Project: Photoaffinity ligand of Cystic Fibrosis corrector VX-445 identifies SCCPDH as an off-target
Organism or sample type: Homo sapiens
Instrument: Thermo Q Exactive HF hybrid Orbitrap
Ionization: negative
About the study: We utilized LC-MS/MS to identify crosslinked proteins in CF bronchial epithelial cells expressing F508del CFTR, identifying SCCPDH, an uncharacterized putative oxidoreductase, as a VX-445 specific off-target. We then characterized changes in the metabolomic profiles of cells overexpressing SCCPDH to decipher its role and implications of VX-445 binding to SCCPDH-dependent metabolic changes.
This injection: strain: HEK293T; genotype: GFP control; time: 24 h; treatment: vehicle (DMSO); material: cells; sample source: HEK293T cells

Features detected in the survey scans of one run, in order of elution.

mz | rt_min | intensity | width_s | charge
336.993 | 2.51 | 4.7e4 | 3 | -
232.975 | 2.52 | 1.8e5 | 9 | -
221.012 | 2.52 | 1.5e5 | 11 | -
187.036 | 2.52 | 1.3e5 | 6 | -
323.007 | 2.52 | 8.1e4 | 5 | -
160.029 | 2.52 | 6.1e4 | 8 | -
270.976 | 2.52 | 5.4e4 | 6 | -
187.088 | 2.52 | 4.0e4 | 4 | -
232.048 | 2.52 | 3.6e4 | 3 | -
421.013 | 2.52 | 3.4e4 | 2 | -
481.013 | 2.53 | 5.7e4 | 4 | -
451.003 | 2.53 | 5.7e4 | 3 | -
485.338 | 2.53 | 5.6e4 | 6 | -
288.986 | 2.53 | 4.9e4 | 7 | -
391.001 | 2.53 | 4.4e4 | 32 | -
187.036 | 2.53 | 9.0e4 | 5 | -
155.951 | 2.53 | 7.1e4 | 8 | -
194.988 | 2.53 | 4.9e4 | 9 | -
291.007 | 2.54 | 8.8e4 | 30 | -
469.029 | 2.54 | 3.8e4 | 6 | -
380.999 | 2.54 | 3.7e4 | 2 | -
789.550 | 2.54 | 6.6e4 | 8 | -
886.555 | 2.54 | 5.9e4 | 8 | -
761.519 | 2.54 | 4.4e4 | 5 | -
324.993 | 2.54 | 2.8e4 | 2 | -
168.066 | 2.55 | 5.4e4 | 1 | -
162.998 | 2.55 | 5.1e4 | 4 | -
353.024 | 2.55 | 2.5e4 | 2 | -
226.995 | 2.55 | 7.0e4 | 5 | -
499.004 | 2.55 | 3.6e4 | 2 | -
217.012 | 2.55 | 3.6e4 | 8 | -
252.088 | 2.55 | 7.5e4 | 5 | -
355.020 | 2.55 | 7.3e4 | 30 | -
465.018 | 2.55 | 5.2e4 | 5 | -
218.988 | 2.55 | 4.9e4 | 5 | -
244.968 | 2.55 | 4.6e4 | 9 | -
356.999 | 2.55 | 4.2e4 | 3 | -
399.010 | 2.55 | 3.7e4 | 7 | -
143.034 | 2.55 | 3.1e4 | 2 | -
368.999 | 2.56 | 6.8e4 | 4 | -
192.989 | 2.56 | 4.9e4 | 8 | -
497.025 | 2.56 | 4.3e4 | 5 | -
154.992 | 2.56 | 3.8e4 | 1 | -
351.008 | 2.56 | 5.8e4 | 4 | -
383.015 | 2.56 | 5.3e4 | 4 | -
358.995 | 2.56 | 4.0e4 | 6 | -
545.025 | 2.56 | 3.5e4 | 5 | -
244.971 | 2.56 | 3.5e4 | 2 | -
369.035 | 2.56 | 2.5e4 | 3 | -
229.952 | 2.57 | 7.1e4 | 9 | -
208.984 | 2.57 | 3.2e4 | 3 | -
885.552 | 2.57 | 1.0e5 | 8 | -
103.003 | 2.57 | 8.2e4 | 5 | -
519.027 | 2.57 | 3.4e4 | 22 | -
535.022 | 2.57 | 2.2e4 | 3 | -
487.020 | 2.58 | 4.1e4 | 6 | -
321.018 | 2.58 | 4.0e4 | 5 | -
150.055 | 2.58 | 3.9e4 | 12 | -
569.024 | 2.58 | 3.5e4 | 5 | -
523.041 | 2.58 | 2.9e4 | 2 | -
559.022 | 2.58 | 2.6e4 | 5 | -
435.008 | 2.58 | 3.3e4 | 20 | -
304.987 | 2.58 | 3.0e4 | 2 | -
116.024 | 2.58 | 2.7e4 | 2 | -
577.032 | 2.58 | 2.6e4 | 3 | -
148.990 | 2.58 | 2.2e4 | 6 | -
320.998 | 2.58 | 3.9e4 | 2 | -
467.014 | 2.58 | 2.7e4 | 12 | -
509.024 | 2.58 | 2.5e4 | 4 | -
389.005 | 2.59 | 3.6e4 | 11 | -
303.007 | 2.59 | 3.3e4 | 7 | -
475.022 | 2.59 | 2.3e4 | 2 | -
175.060 | 2.59 | 3.7e4 | 3 | -
305.003 | 2.59 | 3.0e4 | 4 | -
253.010 | 2.59 | 2.4e4 | 7 | -
419.033 | 2.60 | 4.0e4 | 9 | -
236.971 | 2.60 | 2.9e4 | 4 | -
417.000 | 2.60 | 2.7e4 | 4 | -
403.021 | 2.60 | 2.7e4 | 6 | -
527.035 | 2.60 | 2.6e4 | 3 | -
315.027 | 2.60 | 2.2e4 | 5 | -
241.973 | 2.60 | 2.2e4 | 1 | -
887.567 | 2.60 | 7.7e4 | 10 | 1
116.995 | 2.60 | 4.2e4 | 4 | -
142.992 | 2.60 | 3.2e4 | 16 | -
72.993 | 2.60 | 2.4e4 | 4 | -
485.005 | 2.60 | 2.3e4 | 4 | -
168.066 | 2.61 | 1.4e5 | 11 | -
387.026 | 2.61 | 5.3e4 | 16 | -
335.014 | 2.61 | 3.3e4 | 6 | -
501.036 | 2.61 | 3.3e4 | 5 | -
374.990 | 2.61 | 3.2e4 | 3 | -
565.012 | 2.61 | 2.9e4 | 9 | -
499.003 | 2.61 | 2.7e4 | 2 | -
531.027 | 2.61 | 2.7e4 | 3 | -
575.016 | 2.61 | 2.6e4 | 6 | -
451.002 | 2.61 | 3.4e4 | 5 | -
385.011 | 2.61 | 3.2e4 | 3 | -
537.018 | 2.61 | 3.1e4 | 2 | -
269.006 | 2.61 | 2.7e4 | 15 | -
256.985 | 2.61 | 2.7e4 | 6 | -
443.016 | 2.61 | 2.4e4 | 1 | -
78.919 | 2.62 | 7.0e4 | 11 | -
204.791 | 2.62 | 3.7e4 | 4 | -
283.001 | 2.62 | 3.4e4 | 32 | -
541.013 | 2.62 | 2.5e4 | 5 | -
288.991 | 2.62 | 2.3e4 | 8 | -
212.997 | 2.62 | 2.9e4 | 5 | -
244.985 | 2.62 | 2.8e4 | 4 | -
643.041 | 2.62 | 2.3e4 | 4 | -
80.917 | 2.62 | 9.6e4 | 10 | -
307.002 | 2.62 | 4.6e4 | 14 | -
439.003 | 2.62 | 3.0e4 | 4 | -
499.021 | 2.62 | 2.9e4 | 1 | -
196.072 | 2.62 | 2.8e4 | 5 | -
421.012 | 2.62 | 2.8e4 | 14 | -
127.000 | 2.62 | 2.5e4 | 4 | -
232.048 | 2.62 | 2.2e4 | 2 | -
187.048 | 2.63 | 1.0e5 | 4 | -
222.765 | 2.63 | 6.5e4 | 9 | -
333.018 | 2.63 | 3.8e4 | 7 | -
197.003 | 2.63 | 3.0e4 | 3 | -
413.006 | 2.63 | 2.6e4 | 17 | -
433.012 | 2.63 | 4.0e4 | 27 | -
265.011 | 2.63 | 2.8e4 | 4 | -
595.023 | 2.63 | 2.2e4 | 6 | -
463.022 | 2.64 | 3.1e4 | 6 | -
223.020 | 2.64 | 2.7e4 | 3 | -
461.007 | 2.64 | 2.4e4 | 12 | -
501.000 | 2.64 | 2.2e4 | 17 | -
236.999 | 2.64 | 2.2e4 | 4 | -
545.044 | 2.64 | 2.5e4 | 4 | -
111.008 | 2.65 | 7.5e4 | 2 | -
479.034 | 2.65 | 3.0e4 | 17 | -
299.016 | 2.65 | 2.7e4 | 16 | -
296.997 | 2.65 | 2.6e4 | 12 | -
230.988 | 2.65 | 2.5e4 | 8 | -
501.019 | 2.65 | 2.3e4 | 4 | -
187.048 | 2.65 | 7.5e4 | 3 | 1
178.815 | 2.65 | 6.8e4 | 14 | -
189.040 | 2.65 | 4.0e4 | 7 | -
206.988 | 2.65 | 2.9e4 | 16 | -
334.997 | 2.65 | 2.8e4 | 18 | -
515.015 | 2.65 | 2.8e4 | 11 | -
324.993 | 2.65 | 2.4e4 | 19 | -
547.022 | 2.65 | 2.7e4 | 22 | -
332.998 | 2.65 | 2.6e4 | 6 | -
365.004 | 2.65 | 2.6e4 | 5 | -
338.988 | 2.65 | 2.2e4 | 12 | -
106.040 | 2.66 | 1.3e5 | 2 | -
111.008 | 2.66 | 9.2e4 | 1 | -
284.997 | 2.66 | 2.4e4 | 12 | -
252.990 | 2.66 | 2.2e4 | 9 | -
521.006 | 2.66 | 2.2e4 | 7 | -
629.026 | 2.66 | 2.6e4 | 6 | -
145.008 | 2.66 | 2.4e4 | 2 | -
85.029 | 2.67 | 1.3e5 | 5 | -
862.555 | 2.67 | 5.6e4 | 10 | -
186.998 | 2.67 | 3.5e4 | 8 | -
182.987 | 2.67 | 2.9e4 | 12 | -
215.013 | 2.67 | 2.3e4 | 2 | -
224.763 | 2.67 | 6.0e4 | 8 | -
449.023 | 2.67 | 2.7e4 | 3 | -
341.004 | 2.68 | 8.3e4 | 43 | -
483.009 | 2.68 | 3.8e4 | 9 | -
205.009 | 2.68 | 2.9e4 | 7 | -
212.997 | 2.68 | 2.8e4 | 4 | -
861.552 | 2.68 | 1.1e5 | 10 | -
471.009 | 2.68 | 2.7e4 | 14 | -
611.035 | 2.68 | 2.2e4 | 13 | -
220.766 | 2.69 | 3.1e4 | 5 | -
202.993 | 2.69 | 2.9e4 | 3 | -
238.995 | 2.69 | 2.7e4 | 24 | -
162.048 | 2.69 | 2.7e4 | 4 | -
509.024 | 2.69 | 2.4e4 | 16 | -
429.000 | 2.69 | 2.3e4 | 9 | -
379.002 | 2.69 | 2.3e4 | 6 | -
316.987 | 2.69 | 2.3e4 | 2 | -
385.030 | 2.69 | 2.2e4 | 10 | -
224.995 | 2.69 | 2.2e4 | 5 | -
305.023 | 2.69 | 4.7e4 | 32 | -
833.521 | 2.69 | 3.6e4 | 5 | -
371.015 | 2.69 | 3.4e4 | 10 | -
287.012 | 2.69 | 3.1e4 | 2 | -
272.997 | 2.69 | 2.2e4 | 7 | -
115.020 | 2.69 | 2.2e5 | 5 | -
298.996 | 2.69 | 2.5e4 | 12 | -
497.007 | 2.69 | 2.2e4 | 16 | -
187.048 | 2.70 | 6.0e4 | 2 | -
319.002 | 2.70 | 5.2e4 | 25 | -
281.005 | 2.70 | 2.7e4 | 16 | -
889.582 | 2.70 | 2.5e4 | 2 | -
395.014 | 2.70 | 2.4e4 | 7 | -
206.789 | 2.70 | 3.4e4 | 14 | -
240.990 | 2.70 | 2.5e4 | 11 | -
315.007 | 2.70 | 2.5e4 | 7 | -
300.991 | 2.71 | 3.1e4 | 26 | -
384.994 | 2.71 | 3.0e4 | 8 | -
268.985 | 2.71 | 2.9e4 | 4 | -
262.995 | 2.71 | 2.6e4 | 7 | -
367.020 | 2.71 | 2.5e4 | 14 | -
485.005 | 2.71 | 2.5e4 | 3 | -
279.007 | 2.71 | 2.2e4 | 7 | -
129.019 | 2.72 | 2.3e5 | 2 | -
331.022 | 2.72 | 2.6e4 | 16 | -
513.019 | 2.72 | 2.6e4 | 20 | -
499.021 | 2.72 | 2.5e4 | 5 | -
481.030 | 2.72 | 2.3e4 | 14 | -
89.032 | 2.72 | 2.2e4 | 6 | -
89.028 | 2.72 | 5.0e4 | 2 | -
317.007 | 2.72 | 3.8e4 | 13 | -
215.023 | 2.72 | 3.2e4 | 13 | -
569.024 | 2.72 | 2.5e4 | 4 | -
386.990 | 2.72 | 2.4e4 | 4 | -
451.039 | 2.73 | 2.6e4 | 21 | -
445.032 | 2.73 | 2.2e4 | 19 | -
208.786 | 2.73 | 3.6e4 | 3 | -
418.996 | 2.73 | 2.6e4 | 12 | -
176.817 | 2.74 | 5.8e4 | 11 | -
551.033 | 2.74 | 2.6e4 | 11 | -
106.040 | 2.75 | 1.3e5 | 1 | -
285.000 | 2.76 | 3.1e4 | 10 | -
835.537 | 2.77 | 1.2e5 | 12 | 1
99.926 | 2.77 | 6.5e4 | 31 | -
223.008 | 2.77 | 2.7e4 | 3 | -
180.812 | 2.77 | 2.2e4 | 2 | -
104.995 | 2.77 | 2.2e4 | 10 | -
499.004 | 2.77 | 2.2e4 | 6 | -
88.040 | 2.77 | 2.2e5 | 3 | -
503.016 | 2.77 | 2.2e4 | 4 | -
864.571 | 2.78 | 6.5e4 | 8 | -
828.564 | 2.78 | 2.7e4 | 15 | -
136.862 | 2.78 | 2.6e4 | 4 | -
212.997 | 2.78 | 2.3e4 | 3 | -
849.551 | 2.78 | 2.3e4 | 8 | -
430.996 | 2.78 | 2.3e4 | 13 | -
242.064 | 2.78 | 3.7e4 | 6 | -
264.991 | 2.78 | 2.6e4 | 5 | -
380.999 | 2.78 | 2.4e4 | 7 | -
353.004 | 2.79 | 3.1e4 | 8 | -
131.054 | 2.79 | 4.0e4 | 5 | -
495.029 | 2.79 | 2.7e4 | 5 | -
413.025 | 2.79 | 2.5e4 | 9 | -
561.037 | 2.79 | 2.2e4 | 16 | -
188.061 | 2.80 | 1.2e5 | 9 | -
397.030 | 2.80 | 2.5e4 | 15 | -
255.026 | 2.80 | 2.4e4 | 13 | -
863.568 | 2.80 | 1.1e5 | 12 | -
140.985 | 2.80 | 3.4e4 | 12 | -
231.931 | 2.81 | 1.7e5 | 64 | -
223.000 | 2.81 | 3.0e4 | 41 | -
132.867 | 2.82 | 1.4e5 | 4 | -
493.013 | 2.82 | 2.6e4 | 12 | -
475.021 | 2.82 | 2.2e4 | 12 | -
190.060 | 2.83 | 3.1e4 | 9 | -
106.040 | 2.84 | 1.1e5 | 1 | -
187.941 | 2.84 | 4.2e4 | 53 | -
186.922 | 2.85 | 2.4e4 | 15 | -
136.862 | 2.85 | 4.0e4 | 3 | -
134.046 | 2.86 | 1.6e5 | 1 | -
208.984 | 2.87 | 2.2e4 | 19 | -
189.858 | 2.88 | 3.8e4 | 20 | -
186.045 | 2.89 | 1.8e5 | 2 | -
313.052 | 2.90 | 3.2e4 | 22 | -
178.920 | 2.91 | 6.0e4 | 32 | -
162.838 | 2.91 | 2.2e5 | 8 | -
186.045 | 2.91 | 1.7e5 | 9 | -
164.835 | 2.91 | 7.1e4 | 21 | -
187.860 | 2.91 | 5.7e4 | 19 | -
134.046 | 2.92 | 2.2e5 | 4 | -
141.867 | 2.92 | 2.2e4 | 20 | -
160.841 | 2.92 | 2.1e5 | 4 | -
180.917 | 2.92 | 2.2e4 | 26 | -
134.046 | 2.94 | 2.1e5 | 5 | -
128.996 | 2.96 | 2.4e4 | 2 | -
301.048 | 2.97 | 3.1e4 | 6 | -
155.046 | 2.97 | 4.1e4 | 5 | -
189.033 | 2.97 | 1.6e5 | 6 | -
162.022 | 2.98 | 7.4e4 | 6 | -
162.838 | 2.98 | 1.7e5 | 6 | -
265.083 | 3.00 | 6.1e4 | 5 | -
146.965 | 3.01 | 3.0e4 | 22 | -
106.041 | 3.02 | 5.7e4 | 1 | -
160.061 | 3.04 | 1.4e5 | 5 | 1
174.001 | 3.07 | 4.9e4 | 25 | -
135.030 | 3.08 | 3.5e4 | 12 | -
106.041 | 3.08 | 1.3e5 | 1 | -
192.033 | 3.09 | 2.2e4 | 7 | -
132.867 | 3.10 | 1.7e5 | 17 | -
146.982 | 3.10 | 4.0e4 | 24 | -
269.026 | 3.11 | 2.4e4 | 24 | -
333.094 | 3.14 | 1.5e5 | 11 | -
289.068 | 3.14 | 3.0e4 | 12 | -
281.036 | 3.15 | 4.0e4 | 12 | -
132.867 | 3.16 | 1.7e5 | 4 | -
306.058 | 3.16 | 5.6e4 | 14 | -
106.041 | 3.17 | 2.3e5 | 1 | -
83.025 | 3.17 | 2.2e4 | 3 | -
279.039 | 3.18 | 1.1e5 | 13 | -
334.098 | 3.18 | 2.3e4 | 11 | -
356.121 | 3.19 | 1.5e5 | 10 | -
243.062 | 3.19 | 1.1e5 | 13 | -
313.099 | 3.20 | 2.2e4 | 13 | -
162.041 | 3.21 | 3.4e4 | 12 | -
157.011 | 3.22 | 9.3e4 | 33 | -
357.055 | 3.22 | 3.7e4 | 13 | -
357.125 | 3.22 | 2.3e4 | 9 | -
312.095 | 3.22 | 1.8e5 | 14 | -
106.041 | 3.24 | 1.1e5 | 1 | -
302.066 | 3.24 | 9.3e4 | 16 | -
304.063 | 3.25 | 3.0e4 | 16 | -
329.085 | 3.25 | 3.2e4 | 15 | -
175.024 | 3.28 | 5.0e4 | 4 | -
331.079 | 3.28 | 5.7e4 | 6 | 1
199.022 | 3.31 | 1.5e5 | 18 | 1
171.986 | 3.32 | 3.5e4 | 14 | -
354.106 | 3.32 | 9.0e4 | 8 | 1
201.088 | 3.33 | 4.2e4 | 5 | -
227.937 | 3.33 | 2.9e4 | 11 | -
112.051 | 3.33 | 2.3e4 | 14 | -
230.960 | 3.34 | 3.6e4 | 13 | -
106.041 | 3.34 | 8.3e4 | 1 | -
146.965 | 3.36 | 2.5e4 | 7 | -
197.006 | 3.36 | 1.6e5 | 11 | -
144.967 | 3.36 | 3.2e4 | 14 | -
200.986 | 3.37 | 3.3e4 | 4 | -
151.025 | 3.38 | 1.6e5 | 13 | -
154.996 | 3.38 | 4.2e4 | 15 | -
171.946 | 3.40 | 4.2e4 | 65 | -
261.088 | 3.40 | 2.0e5 | 8 | 1
371.086 | 3.42 | 2.4e4 | 7 | -
146.965 | 3.42 | 2.9e4 | 3 | -
106.041 | 3.44 | 1.0e5 | 2 | -
106.041 | 3.50 | 8.7e4 | 1 | -
106.041 | 3.53 | 7.0e4 | 1 | -
157.036 | 3.55 | 1.7e5 | 12 | -
106.041 | 3.58 | 7.1e4 | 1 | -
106.041 | 3.64 | 7.8e4 | 1 | -
173.045 | 3.66 | 7.0e4 | 7 | -
106.041 | 3.69 | 4.8e4 | 1 | -
146.982 | 3.69 | 3.4e4 | 21 | -
106.041 | 3.71 | 8.9e4 | 1 | -
106.041 | 3.74 | 5.6e4 | 1 | -
106.041 | 3.77 | 6.5e4 | 1 | -
307.112 | 3.77 | 3.3e4 | 10 | 1
116.035 | 3.83 | 2.8e4 | 7 | -
245.114 | 3.84 | 3.0e4 | 6 | -
201.038 | 3.85 | 2.2e5 | 23 | 1
194.103 | 3.85 | 1.5e5 | 10 | -
224.999 | 3.85 | 3.7e4 | 18 | -
157.011 | 3.87 | 1.6e5 | 24 | -
180.973 | 3.88 | 2.8e4 | 11 | -
106.041 | 3.88 | 1.1e5 | 1 | -
212.998 | 3.88 | 2.4e4 | 2 | -
174.001 | 3.89 | 1.1e5 | 17 | -
248.961 | 3.89 | 2.2e4 | 9 | -
94.981 | 3.89 | 1.1e5 | 9 | -
189.931 | 3.89 | 2.2e4 | 21 | -
146.923 | 3.90 | 3.7e4 | 32 | -
175.024 | 3.92 | 2.7e4 | 4 | -
171.007 | 3.92 | 2.4e4 | 20 | -
236.999 | 3.92 | 2.3e4 | 20 | -
417.017 | 3.92 | 2.4e4 | 18 | -
197.003 | 3.93 | 2.2e4 | 18 | -
170.996 | 3.93 | 8.2e4 | 10 | -
136.862 | 3.93 | 7.8e4 | 17 | -
75.009 | 3.93 | 4.7e4 | 36 | -
305.023 | 3.93 | 4.2e4 | 18 | -
215.023 | 3.94 | 2.3e5 | 11 | 1
209.004 | 3.94 | 6.0e4 | 19 | -
164.996 | 3.94 | 2.6e4 | 21 | -
365.024 | 3.94 | 2.6e4 | 18 | -
190.928 | 3.94 | 1.1e5 | 22 | -
128.996 | 3.94 | 3.7e4 | 14 | -
187.047 | 3.95 | 3.0e4 | 16 | -
120.990 | 3.95 | 2.4e4 | 14 | -
186.922 | 3.95 | 2.3e4 | 14 | -
144.991 | 3.95 | 8.1e4 | 18 | -
259.001 | 3.95 | 7.5e4 | 19 | -
192.928 | 3.95 | 4.4e4 | 29 | -
323.014 | 3.96 | 6.4e4 | 21 | -
188.998 | 3.97 | 3.8e4 | 24 | -
135.006 | 3.97 | 2.4e4 | 17 | -
190.993 | 3.97 | 2.4e4 | 20 | -
134.864 | 3.97 | 1.6e5 | 17 | -
127.000 | 3.97 | 4.2e4 | 15 | -
159.007 | 3.97 | 3.1e4 | 16 | -
98.907 | 3.97 | 2.8e4 | 14 | -
212.998 | 3.97 | 2.5e4 | 7 | -
115.020 | 3.97 | 2.5e4 | 16 | -
139.984 | 3.98 | 1.3e5 | 11 | -
144.030 | 3.98 | 2.8e4 | 6 | -
301.012 | 3.98 | 3.0e4 | 21 | -
330.117 | 3.98 | 2.5e4 | 8 | -
214.993 | 3.98 | 2.4e4 | 24 | -
167.055 | 3.99 | 9.5e4 | 9 | -
134.865 | 3.99 | 9.1e4 | 18 | -
208.072 | 3.99 | 6.7e4 | 16 | -
176.998 | 3.99 | 4.9e4 | 18 | -
154.992 | 3.99 | 3.1e4 | 19 | -
